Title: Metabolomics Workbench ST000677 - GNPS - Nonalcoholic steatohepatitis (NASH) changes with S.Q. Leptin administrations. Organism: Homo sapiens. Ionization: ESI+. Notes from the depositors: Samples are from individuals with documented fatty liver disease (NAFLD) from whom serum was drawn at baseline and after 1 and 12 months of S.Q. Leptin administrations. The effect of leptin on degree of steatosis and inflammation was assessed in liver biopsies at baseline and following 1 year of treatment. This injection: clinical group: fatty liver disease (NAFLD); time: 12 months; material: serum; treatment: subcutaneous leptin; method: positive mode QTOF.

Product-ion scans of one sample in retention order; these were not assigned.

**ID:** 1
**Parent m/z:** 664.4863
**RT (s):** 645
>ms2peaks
    233.223;4
    259.242;4
    369.352;100
    495.261;14
    496.276;10
    552.318;18
    607.365;4
    608.393;20
    608.410;5
    629.542;13
    629.585;7
    647.539;9
    664.487;14

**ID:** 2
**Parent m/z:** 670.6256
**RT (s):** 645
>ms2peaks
    148.120;3
    149.122;4
    161.129;4
    245.218;4
    260.244;3
    369.348;22
    370.359;56
    371.358;100
    372.361;72
    373.365;23
    670.634;74

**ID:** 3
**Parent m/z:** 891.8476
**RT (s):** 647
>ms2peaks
    576.505;3
    577.516;13
    578.521;24
    589.518;13
    590.520;23
    591.533;53
    592.537;100
    593.548;9
    594.551;20
    603.536;31
    604.538;59
    605.549;5
    606.552;11
    617.549;16
    618.553;32
    874.798;6

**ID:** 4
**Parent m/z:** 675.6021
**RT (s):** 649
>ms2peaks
    81.073;2
    175.149;2
    184.070;2
    184.080;2
    229.193;3
    275.281;2
    296.233;1
    327.227;2
    360.360;1
    369.333;1
    369.353;14
    387.325;5
    397.288;2
    399.327;3
    413.328;2
    640.607;5
    640.653;8
    657.174;1
    658.464;2
    658.524;1
    658.535;3
    675.607;100

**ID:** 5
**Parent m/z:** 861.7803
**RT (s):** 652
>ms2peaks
    240.267;2
    561.507;2
    562.481;3
    562.511;2
    563.549;4
    564.490;3
    564.516;2
    564.547;3
    573.481;2
    575.489;2
    576.500;4
    577.514;13
    577.541;6
    578.515;2
    579.537;23
    588.544;13
    603.522;2
    604.532;8
    605.556;28
    760.602;2
    844.752;3
    861.785;100

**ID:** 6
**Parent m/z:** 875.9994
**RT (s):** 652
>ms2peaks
    575.497;47
    576.505;89
    577.518;50
    578.521;74
    601.518;41
    602.521;100
    603.532;8
    604.547;9
    840.748;5
    858.759;17
    872.984;5

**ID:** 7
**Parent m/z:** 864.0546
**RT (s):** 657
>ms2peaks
    563.534;51
    564.541;100
    566.559;4
    577.515;10
    578.521;21
    589.550;48
    590.557;96
    592.565;3
    604.533;7
    846.801;29

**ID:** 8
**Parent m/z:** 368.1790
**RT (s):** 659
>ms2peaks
    88.113;100
    89.116;51
    90.117;7
    147.122;4
    161.142;4
    259.244;5

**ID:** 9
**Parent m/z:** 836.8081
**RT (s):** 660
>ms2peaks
    184.073;6
    537.522;53
    551.502;4
    563.534;100
    565.555;14
    577.518;22
    591.571;6
    819.752;4
    819.788;10
    836.796;88

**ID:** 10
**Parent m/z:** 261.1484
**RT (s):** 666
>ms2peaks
    83.000;16
    95.085;75
    98.976;100
    109.100;27
    139.998;56
    141.014;31
    201.056;49
    201.069;73
    208.099;50

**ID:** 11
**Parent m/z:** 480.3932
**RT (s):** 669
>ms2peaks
    88.113;82
    89.116;36
    90.118;4
    167.993;36
    462.248;9
    463.386;10
    480.395;100

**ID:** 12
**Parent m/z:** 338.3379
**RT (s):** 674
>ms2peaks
    55.053;1
    59.062;38
    60.065;7
    60.083;28
    88.110;5
    135.115;8
    149.024;6
    195.005;2
    205.087;2
    233.152;4
    256.256;3
    277.943;10
    280.094;3
    303.307;2
    321.314;9
    321.335;4
    338.343;100
